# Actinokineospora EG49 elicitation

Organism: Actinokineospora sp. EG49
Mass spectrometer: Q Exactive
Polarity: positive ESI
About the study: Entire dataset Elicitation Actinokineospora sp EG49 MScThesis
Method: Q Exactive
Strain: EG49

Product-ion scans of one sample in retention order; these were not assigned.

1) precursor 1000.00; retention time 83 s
++++ [60-100%]: 63.9981; 70.0654; 108.0446. +++ [25-60%]: 53.0027; 53.0391; 79.0214; 80.0497; 96.0446; 110.0603. ++ [5-25%]: 55.0183; 55.0547; 56.0499; 61.0110; 62.9903; 65.0389; 67.0420; 67.0545; 68.0134; 68.0497; 69.0338; 72.0446; 72.9373; 81.0336; 82.0652; 83.0492; 86.0601; 87.0042; 98.0602; 98.9843; 113.9638; 124.0758; 125.0710; 126.0550; 147.0918; 181.0973; 195.0918.

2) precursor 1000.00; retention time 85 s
++++ [60-100%]: 63.9981; 70.0654; 108.0445. +++ [25-60%]: 53.0027; 53.0390; 79.0213; 80.0496; 110.0602. ++ [5-25%]: 55.0183; 55.0547; 56.0499; 61.0110; 62.9902; 65.0388; 67.0419; 67.0545; 68.0497; 69.0337; 72.0445; 72.9373; 81.0336; 82.0652; 83.0492; 84.0808; 86.0600; 87.0041; 90.9477; 96.0444; 98.0601; 98.9842; 111.0441; 113.9638; 125.0709; 126.0549; 147.0917; 181.0972.

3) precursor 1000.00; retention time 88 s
++++ [60-100%]: 63.9981; 70.0654. +++ [25-60%]: 53.0390; 98.9843; 108.0445; 110.0601. ++ [5-25%]: 53.0027; 55.0183; 55.0547; 56.0499; 56.9426; 56.9652; 61.0110; 62.9903; 65.0389; 67.0419; 67.0545; 68.0497; 69.0337; 72.0446; 72.9373; 79.0213; 80.0496; 81.0336; 82.0652; 83.0492; 84.0808; 86.0601; 87.0041; 90.9478; 96.0445; 98.0601; 113.9638; 125.0709; 147.0916; 181.0972.

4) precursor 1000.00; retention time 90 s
++++ [60-100%]: 63.9981; 70.0654. +++ [25-60%]: 53.0391; 98.9843; 108.0446. ++ [5-25%]: 53.0027; 55.0183; 55.0547; 56.0499; 56.9426; 61.0110; 62.9903; 65.0389; 67.0419; 67.0545; 69.0337; 72.0446; 72.9373; 79.0214; 80.0496; 81.0336; 82.0652; 83.0492; 84.0809; 90.9478; 96.0445; 98.0601; 110.0602; 113.9638; 125.0710; 149.0234; 181.0973. + [0-5%]: 68.0497; 86.0601; 87.0041; 112.0394.

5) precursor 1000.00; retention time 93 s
++++ [60-100%]: 63.9981; 70.0654. +++ [25-60%]: 98.9843; 108.0445. ++ [5-25%]: 53.0026; 53.0390; 55.0183; 55.0546; 55.9348; 56.0499; 56.9426; 57.0702; 61.0110; 62.9902; 65.0388; 67.0419; 67.0545; 68.0497; 69.0337; 72.0445; 72.9373; 79.0213; 80.0495; 81.0336; 83.0492; 86.0600; 90.9478; 96.0444; 98.0601; 110.0601; 113.9637; 125.0709; 149.0233; 181.0971. + [0-5%]: 81.0699; 82.0652.

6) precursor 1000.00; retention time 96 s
++++ [60-100%]: 63.9980; 70.0653; 110.0600. +++ [25-60%]: 53.0026; 53.0390; 55.0546; 67.0419; 80.0495; 98.9842; 108.0444; 164.0930. ++ [5-25%]: 55.0182; 56.0498; 56.9426; 61.0109; 62.9902; 65.0388; 67.0544; 68.0496; 69.0336; 72.0445; 72.9372; 79.0212; 81.0335; 82.0651; 83.0491; 86.0600; 90.9477; 96.0444; 97.0284; 97.0760; 98.0600; 109.0521; 112.0392; 124.0755; 125.0708.

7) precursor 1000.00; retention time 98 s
++++ [60-100%]: 63.9980; 70.0653; 110.0600; 164.0930. +++ [25-60%]: 53.0026; 53.0390; 55.0546; 67.0418; 80.0495; 82.0651; 86.0600; 108.0443. ++ [5-25%]: 55.0182; 56.0498; 62.9901; 65.0388; 67.0543; 68.0496; 69.0336; 69.0448; 79.0212; 81.0572; 96.0443; 97.0283; 97.0760; 98.9841; 109.0521; 110.0348; 112.0392; 121.0507; 122.0599; 124.0755; 125.0708; 136.0755; 152.0327; 181.0968.

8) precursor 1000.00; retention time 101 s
++++ [60-100%]: 63.9980; 70.0653; 86.0600; 110.0600; 164.0930. +++ [25-60%]: 53.0026; 53.0390; 55.0546; 67.0418; 80.0495; 82.0651; 108.0443; 125.0709; 181.0970. ++ [5-25%]: 55.0182; 56.0498; 62.9902; 65.0388; 68.0496; 69.0337; 72.9372; 79.0212; 81.0573; 96.0443; 97.0284; 97.0760; 98.0600; 98.9841; 109.0522; 110.0348; 112.0392; 121.0508; 122.0599; 124.0755; 136.0755; 152.0327.

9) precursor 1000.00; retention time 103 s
++++ [60-100%]: 70.0653; 86.0601; 164.0930. +++ [25-60%]: 53.0026; 63.9980; 80.0495; 110.0600; 113.0293; 125.0709; 181.0970. ++ [5-25%]: 53.0390; 55.0546; 56.0498; 62.9901; 65.0388; 67.0418; 67.0544; 68.0496; 69.0336; 72.9372; 79.0212; 81.0573; 82.0651; 96.0443; 97.0760; 98.0600; 98.9841; 108.0443; 109.0521; 112.0392; 113.9636; 121.0507; 121.0647; 124.0755; 130.0649; 153.1020.

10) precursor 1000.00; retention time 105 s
++++ [60-100%]: 70.0653; 86.0601; 113.0294; 181.0972. +++ [25-60%]: 63.9980; 125.0710. ++ [5-25%]: 53.0026; 53.0390; 55.0546; 56.0498; 65.0388; 67.0419; 67.0544; 68.0497; 69.0337; 72.9372; 79.0212; 80.0495; 82.0651; 95.0603; 97.0760; 98.0600; 98.9842; 107.0603; 108.0444; 110.0601; 113.9636; 121.0647; 124.0756; 126.0371; 130.0650; 144.0477; 153.1022; 164.0930; 182.1004; 267.0773.

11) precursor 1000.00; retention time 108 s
++++ [60-100%]: 181.0972. +++ [25-60%]: 70.0653; 113.0294; 125.0710. ++ [5-25%]: 53.0026; 53.0390; 55.0546; 63.9980; 65.0388; 80.0495; 86.0601; 98.0601; 98.9842; 107.0604; 108.0444; 110.0600; 126.0371; 130.0650; 144.0477; 153.1021; 182.1004; 245.0952; 267.0772. + [0-5%]: 56.0498; 67.0544; 69.0337; 72.0445; 72.9372; 79.0212; 95.0604; 112.0215; 113.9636; 121.0648; 132.0807; 160.0755; 164.0930.

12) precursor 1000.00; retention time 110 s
++++ [60-100%]: 70.0654; 181.0973. +++ [25-60%]: 113.0295; 125.0710. ++ [5-25%]: 53.0026; 53.0390; 55.0546; 63.9980; 65.0388; 72.0445; 72.9373; 80.0495; 86.0601; 98.0601; 98.9842; 107.0604; 108.0444; 110.0601; 126.0371; 153.1022; 169.0971; 182.1005; 245.0956; 267.0774. + [0-5%]: 56.0499; 67.0544; 69.0337; 79.0212; 82.0652; 84.0808; 96.0444; 97.0761; 113.9637; 121.0647; 130.0650; 144.0478.

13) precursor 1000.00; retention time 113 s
++++ [60-100%]: 70.0654. +++ [25-60%]: 181.0973. ++ [5-25%]: 53.0026; 53.0390; 55.0546; 63.9980; 65.0389; 72.0446; 80.0495; 86.0601; 98.0602; 98.9842; 108.0444; 113.0294; 125.0710; 169.0971; 267.0774. + [0-5%]: 55.0182; 56.0499; 67.0545; 69.0337; 71.0686; 72.0809; 72.9372; 79.0213; 83.0492; 84.0808; 96.0444; 96.0808; 97.0760; 107.0604; 110.0601; 113.9637; 124.0756; 153.1022; 182.1005.

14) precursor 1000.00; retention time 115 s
++++ [60-100%]: 70.0654. ++ [5-25%]: 53.0027; 53.0390; 55.0547; 63.9981; 65.0389; 72.0446; 83.0492; 98.0602; 98.9842; 125.0710; 169.0972; 181.0973. + [0-5%]: 55.0183; 56.0499; 67.0545; 69.0337; 71.0687; 72.0809; 72.9373; 80.0496; 81.0336; 82.0414; 84.0809; 86.0601; 90.9478; 96.0808; 107.0492; 108.0444; 110.0601; 111.0441; 113.0294; 113.9637; 124.0757; 141.1022; 267.0774.

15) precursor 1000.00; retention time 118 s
++++ [60-100%]: 70.0653. ++ [5-25%]: 53.0026; 53.0390; 55.0546; 63.9980; 65.0389; 69.0337; 72.0446; 82.0414; 83.0492; 98.0601; 98.9842; 111.0441; 125.0709; 169.0971; 181.0971. + [0-5%]: 55.0182; 56.0499; 71.0686; 72.0809; 72.9373; 80.0495; 81.0335; 84.0808; 86.0601; 87.0041; 91.0542; 96.0808; 97.0284; 107.0491; 108.0444; 110.0600; 113.9637; 115.0542; 136.0756.

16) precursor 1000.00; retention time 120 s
++++ [60-100%]: 70.0654. +++ [25-60%]: 53.0027; 55.0547. ++ [5-25%]: 53.0390; 55.0183; 63.9981; 65.0389; 69.0338; 72.0446; 81.0336; 82.0414; 83.0492; 91.0543; 97.0285; 98.0602; 98.9843; 107.0492; 111.0442; 113.9637; 115.0543; 125.0710; 169.0972; 181.0972. + [0-5%]: 56.0499; 67.0545; 71.0687; 72.9373; 79.0543; 80.0496; 86.0601; 87.0041; 96.0808; 105.0700; 108.0444; 121.0760; 160.0519.

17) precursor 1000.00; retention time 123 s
++++ [60-100%]: 70.0654. +++ [25-60%]: 55.0547. ++ [5-25%]: 53.0026; 53.0390; 65.0389; 69.0337; 72.0446; 82.0414; 83.0492; 91.0543; 97.0285; 98.0602; 107.0492; 111.0441; 115.0543; 169.0971. + [0-5%]: 55.0182; 56.0498; 71.0686; 72.0809; 79.0542; 80.0495; 81.0335; 96.0807; 98.9841; 105.0699; 108.0444; 113.9637; 117.0699; 121.0284; 121.0647; 125.0232; 125.0708; 131.0490; 160.0518; 181.0971.

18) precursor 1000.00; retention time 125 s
++++ [60-100%]: 53.0027; 55.0548; 65.0390; 70.0655. +++ [25-60%]: 53.0391; 69.0339; 82.0415; 83.0494; 97.0287; 111.0443. ++ [5-25%]: 55.0183; 56.0500; 60.0448; 63.9981; 67.0546; 72.0446; 72.9374; 79.0544; 80.0496; 81.0337; 86.0602; 91.0544; 98.0603; 98.9843; 100.0758; 105.0701; 107.0493; 108.0446; 113.9639; 115.0545; 121.0285; 125.0235; 125.0711; 160.0521; 169.0974; 181.0974.

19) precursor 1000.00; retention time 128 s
++++ [60-100%]: 53.0027; 55.0547; 65.0390; 70.0655; 83.0493. +++ [25-60%]: 53.0391; 69.0338; 82.0415; 100.0759; 111.0443. ++ [5-25%]: 55.0183; 56.0500; 60.0448; 63.9981; 67.0546; 72.0447; 72.9374; 79.0544; 80.0496; 81.0337; 85.0649; 86.0602; 90.9478; 91.0544; 97.0286; 98.0602; 98.9843; 107.0493; 108.0445; 110.0602; 113.9638; 115.0544; 120.0557; 121.0649; 125.0710; 181.0973.

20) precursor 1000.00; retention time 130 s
++++ [60-100%]: 53.0027; 55.0547; 65.0389; 70.0654. +++ [25-60%]: 53.0390; 82.0414; 83.0492; 100.0758. ++ [5-25%]: 55.0183; 56.0499; 60.0448; 63.9980; 67.0545; 69.0337; 72.0446; 72.9373; 80.0495; 81.0336; 82.0652; 85.0649; 86.0601; 90.9477; 91.0543; 97.0285; 98.0601; 98.9843; 107.0492; 108.0444; 110.0601; 111.0441; 113.9638; 115.0543; 120.0557; 125.0709; 169.0972; 181.0972.

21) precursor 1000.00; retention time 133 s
++++ [60-100%]: 55.0546; 70.0653. +++ [25-60%]: 53.0026; 53.0390; 60.0447; 65.0388; 67.0545; 100.0757. ++ [5-25%]: 55.0182; 56.0499; 63.9980; 69.0337; 72.0445; 72.9372; 80.0495; 81.0335; 82.0413; 82.0651; 83.0492; 84.0808; 85.0648; 86.0600; 90.9477; 96.0444; 98.0601; 98.9842; 107.0491; 108.0444; 110.0600; 111.0440; 113.9637; 120.0556; 121.0647; 124.0756; 125.0709; 181.0970.

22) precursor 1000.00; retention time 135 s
++++ [60-100%]: 70.0654. +++ [25-60%]: 53.0027; 53.0391; 55.0547; 60.0448; 65.0389; 67.0545; 98.9843; 120.0558. ++ [5-25%]: 55.0183; 56.0499; 63.9981; 69.0337; 72.0446; 72.9373; 80.0496; 81.0336; 82.0414; 83.0492; 84.0809; 85.0649; 86.0601; 90.9478; 98.0601; 100.0758; 107.0492; 108.0445; 110.0602; 111.0442; 113.9638; 121.0648; 121.0761; 124.0758; 125.0709; 130.0652; 181.0973.

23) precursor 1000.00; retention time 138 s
++++ [60-100%]: 70.0654; 120.0558. +++ [25-60%]: 53.0027; 53.0391; 55.0547; 65.0389; 98.9843; 110.0602; 121.0761. ++ [5-25%]: 56.0499; 60.0448; 63.9981; 66.0341; 67.0545; 72.0446; 72.9373; 80.0496; 81.0336; 82.0414; 83.0493; 84.0809; 85.0649; 86.0601; 90.9478; 98.0602; 100.0758; 107.0493; 108.0445; 108.0683; 109.0761; 111.0441; 113.9638; 121.0648; 124.0758; 125.0710; 181.0973.

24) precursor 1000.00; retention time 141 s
++++ [60-100%]: 120.0557. +++ [25-60%]: 70.0654; 121.0761. ++ [5-25%]: 53.0026; 53.0390; 55.0546; 56.0499; 60.0447; 63.9980; 65.0388; 66.0341; 67.0545; 72.9373; 80.0495; 81.0335; 83.0492; 84.0808; 86.0601; 87.0042; 90.9477; 98.0601; 98.9842; 100.0757; 107.0492; 108.0445; 108.0682; 109.0761; 110.0601; 111.0441; 111.0553; 113.9638; 121.0648; 124.0757; 144.0556; 162.0661; 181.0971.

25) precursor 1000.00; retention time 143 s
++++ [60-100%]: 70.0654; 120.0558; 121.0761. +++ [25-60%]: 53.0027; 53.0390; 55.0547; 65.0389; 98.9843; 109.0761. ++ [5-25%]: 55.0182; 60.0447; 63.9980; 66.0341; 67.0545; 68.0497; 72.0446; 72.9373; 80.0495; 81.0335; 82.0413; 83.0492; 84.0808; 86.0601; 86.0965; 90.9477; 93.0448; 94.0651; 98.0601; 100.0757; 108.0444; 108.0683; 110.0601; 111.0554; 113.9637; 125.0709; 181.0971.

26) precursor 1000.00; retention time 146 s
++++ [60-100%]: 70.0654; 120.0557; 121.0761. +++ [25-60%]: 53.0026; 53.0390; 55.0546; 63.9980; 65.0389; 66.0341; 98.9842; 108.0445; 108.0683; 109.0761. ++ [5-25%]: 56.0499; 67.0544; 68.0497; 72.0445; 72.9373; 80.0495; 81.0336; 83.0492; 84.0808; 86.0601; 86.0964; 90.9477; 93.0447; 94.0652; 98.0601; 100.0757; 110.0601; 111.0441; 111.0553; 113.9637; 130.0651; 164.0931; 181.0970.

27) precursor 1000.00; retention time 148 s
++++ [60-100%]: 70.0654; 121.0761. +++ [25-60%]: 53.0027; 53.0390; 55.0547; 63.9981; 65.0389; 66.0341; 80.0496; 98.0602; 98.9843; 108.0445; 108.0683; 109.0762; 120.0557; 164.0932. ++ [5-25%]: 55.0183; 56.0499; 67.0545; 68.0497; 72.0445; 72.9373; 81.0336; 83.0492; 84.0808; 86.0601; 87.0041; 90.9477; 93.0448; 94.0652; 107.0492; 110.0601; 111.0441; 111.0553; 113.9637; 130.0651.

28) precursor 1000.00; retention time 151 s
++++ [60-100%]: 70.0654; 164.0933. +++ [25-60%]: 53.0027; 53.0391; 55.0547; 98.0602; 98.9843; 108.0445; 108.0683; 109.0762; 121.0761. ++ [5-25%]: 56.0499; 63.9981; 65.0389; 66.0341; 67.0545; 68.0497; 72.0446; 72.9373; 80.0496; 81.0336; 83.0492; 84.0809; 86.0601; 86.0965; 90.9478; 94.0652; 107.0492; 110.0602; 111.0554; 113.9638; 120.0557; 125.0709; 130.0652; 141.1022; 181.0972.

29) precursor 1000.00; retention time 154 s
++++ [60-100%]: 70.0654; 164.0933. +++ [25-60%]: 53.0027; 53.0391; 55.0547; 98.0602; 98.9843; 108.0446; 121.0762. ++ [5-25%]: 56.0499; 63.9981; 65.0389; 66.0341; 67.0545; 72.0446; 72.9373; 79.0543; 80.0496; 81.0336; 83.0493; 84.0809; 86.0601; 86.0965; 90.9478; 107.0493; 108.0683; 109.0762; 110.0602; 111.0442; 113.9638; 120.0557; 125.0710; 130.0652; 141.1022; 181.0972; 195.1129.

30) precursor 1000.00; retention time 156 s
++++ [60-100%]: 70.0654. +++ [25-60%]: 53.0026; 53.0390; 55.0546; 98.0602; 98.9843; 108.0445; 164.0932. ++ [5-25%]: 55.0183; 56.0499; 63.9980; 65.0389; 67.0545; 72.0445; 72.0809; 72.9373; 80.0496; 81.0336; 83.0492; 84.0808; 86.0601; 86.0965; 87.0041; 90.9477; 96.0444; 107.0492; 108.0682; 109.0760; 110.0601; 111.0441; 113.9637; 121.0760; 130.0652; 141.1022; 181.0970; 195.1127.

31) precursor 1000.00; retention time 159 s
++++ [60-100%]: 70.0654. +++ [25-60%]: 53.0027; 53.0390; 55.0547; 80.0496; 98.0602; 98.9843; 108.0445; 130.0652. ++ [5-25%]: 55.0182; 56.0499; 63.9980; 65.0389; 67.0545; 72.0445; 72.0809; 72.9373; 79.0542; 81.0335; 83.0492; 84.0808; 86.0601; 86.0964; 87.0041; 90.9477; 91.0543; 96.0444; 107.0492; 110.0601; 111.0441; 113.9638; 121.0761; 125.0709; 141.1022; 164.0932; 181.0972.

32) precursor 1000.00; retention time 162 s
++++ [60-100%]: 70.0653. +++ [25-60%]: 53.0026; 53.0390; 55.0546; 80.0495; 98.0601; 98.9842; 108.0444; 113.9637; 130.0651. ++ [5-25%]: 55.0182; 56.0498; 63.9980; 65.0388; 67.0544; 68.0497; 72.0445; 72.0809; 72.9372; 79.0543; 81.0335; 81.0699; 83.0491; 84.0808; 86.0600; 86.0964; 87.0041; 90.9477; 96.0444; 107.0492; 110.0600; 111.0441; 121.0760; 149.0233; 164.0930; 181.0970.

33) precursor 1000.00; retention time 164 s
++++ [60-100%]: 70.0653. +++ [25-60%]: 53.0026; 53.0390; 55.0546; 72.0809; 80.0495; 98.0600; 98.9842; 107.0492; 108.0444; 130.0651. ++ [5-25%]: 51.0234; 55.0182; 56.0498; 58.9953; 63.9980; 65.0388; 67.0544; 72.0445; 72.9372; 79.0542; 81.0335; 83.0491; 84.0808; 86.0600; 86.0964; 87.0041; 90.9477; 96.0444; 98.0964; 111.0440; 113.9637; 121.0760; 125.0708; 181.0970; 200.0704.

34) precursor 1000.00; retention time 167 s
++++ [60-100%]: 53.0391; 70.0654; 80.0496. +++ [25-60%]: 53.0027; 55.0547; 58.9954; 63.9981; 65.0389; 72.0810; 98.9843; 107.0492; 108.0445; 130.0652. ++ [5-25%]: 51.0234; 55.0183; 56.0499; 67.0545; 72.0446; 72.9373; 79.0543; 81.0336; 83.0492; 84.0808; 86.0601; 90.9478; 96.0445; 98.0602; 98.0965; 109.0762; 110.0602; 111.0441; 112.0216; 113.9638; 121.0761; 125.0710; 181.0972.

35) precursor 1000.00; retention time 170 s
++++ [60-100%]: 53.0390; 70.0654; 80.0496. +++ [25-60%]: 53.0027; 55.0547; 58.9954; 72.0810; 72.9373; 98.9843; 107.0492; 108.0445; 112.0216; 113.9638. ++ [5-25%]: 55.0183; 63.9980; 65.0388; 67.0545; 72.0446; 79.0543; 81.0335; 83.0492; 84.0809; 86.0601; 87.0041; 90.9478; 96.0444; 98.0601; 98.0965; 109.0761; 110.0601; 111.0441; 121.0760; 125.0709; 130.0651; 139.0865; 181.0972.

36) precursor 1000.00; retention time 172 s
++++ [60-100%]: 53.0391; 58.9954; 70.0654; 80.0496; 112.0217. +++ [25-60%]: 53.0027; 55.0547; 72.0810; 72.9373; 98.9843; 108.0445; 113.9638. ++ [5-25%]: 55.0183; 63.9980; 65.0389; 67.0545; 72.0446; 79.0543; 81.0336; 83.0492; 84.0809; 86.0601; 87.0041; 90.9478; 96.0444; 98.0601; 98.0965; 107.0492; 109.0762; 111.0441; 121.0760; 127.0389; 130.0651; 135.0916; 149.0233; 181.0971.

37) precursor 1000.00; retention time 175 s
++++ [60-100%]: 58.9954; 70.0654; 112.0217. +++ [25-60%]: 53.0027; 53.0390; 55.0547; 80.0496; 98.9843; 113.9638. ++ [5-25%]: 63.9981; 65.0389; 67.0545; 72.0446; 72.0810; 72.9373; 81.0336; 83.0492; 84.0809; 86.0601; 86.0965; 87.0041; 90.9478; 96.0444; 98.0601; 107.0492; 108.0445; 111.0442; 121.0648; 121.0761; 122.0838; 123.0916; 125.0709; 127.0390; 130.0651; 135.0916; 181.0971.

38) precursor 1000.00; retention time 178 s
++++ [60-100%]: 58.9954; 70.0654; 112.0217. +++ [25-60%]: 53.0027; 53.0391; 55.0547; 72.9373; 80.0496; 98.9843; 113.9638; 127.0391. ++ [5-25%]: 63.9981; 65.0389; 67.0545; 69.0701; 72.0445; 72.0810; 77.9989; 79.0543; 81.0336; 83.0492; 84.0809; 86.0601; 86.0965; 87.0041; 90.9478; 98.0601; 107.0492; 108.0445; 111.0441; 121.0649; 121.0760; 122.0838; 123.0917; 130.0651; 135.0917.

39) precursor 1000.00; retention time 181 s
++++ [60-100%]: 58.9954; 70.0654. +++ [25-60%]: 53.0027; 53.0391; 55.0547; 72.9373; 80.0496; 98.9843; 112.0217; 113.9638; 127.0391; 135.0917. ++ [5-25%]: 57.0703; 63.9981; 65.0389; 67.0545; 69.0701; 72.0446; 72.0810; 77.9988; 81.0336; 83.0492; 84.0809; 86.0601; 86.0965; 87.0041; 90.9478; 98.0601; 107.0493; 107.0604; 108.0445; 110.0601; 121.0761; 122.0839; 123.0917; 130.0652.

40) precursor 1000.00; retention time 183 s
++++ [60-100%]: 70.0653; 127.0390. +++ [25-60%]: 53.0026; 53.0390; 55.0546; 58.9953; 72.0809; 80.0495; 81.0336; 86.0965; 98.9842; 123.0916. ++ [5-25%]: 55.0182; 63.9980; 65.0388; 67.0544; 69.0701; 72.0445; 72.9372; 79.0543; 83.0491; 84.0808; 86.0600; 90.9477; 98.0601; 107.0491; 108.0444; 110.0600; 112.0215; 113.9637; 121.0759; 122.0838; 125.0708; 130.0650; 135.0916; 181.0970.
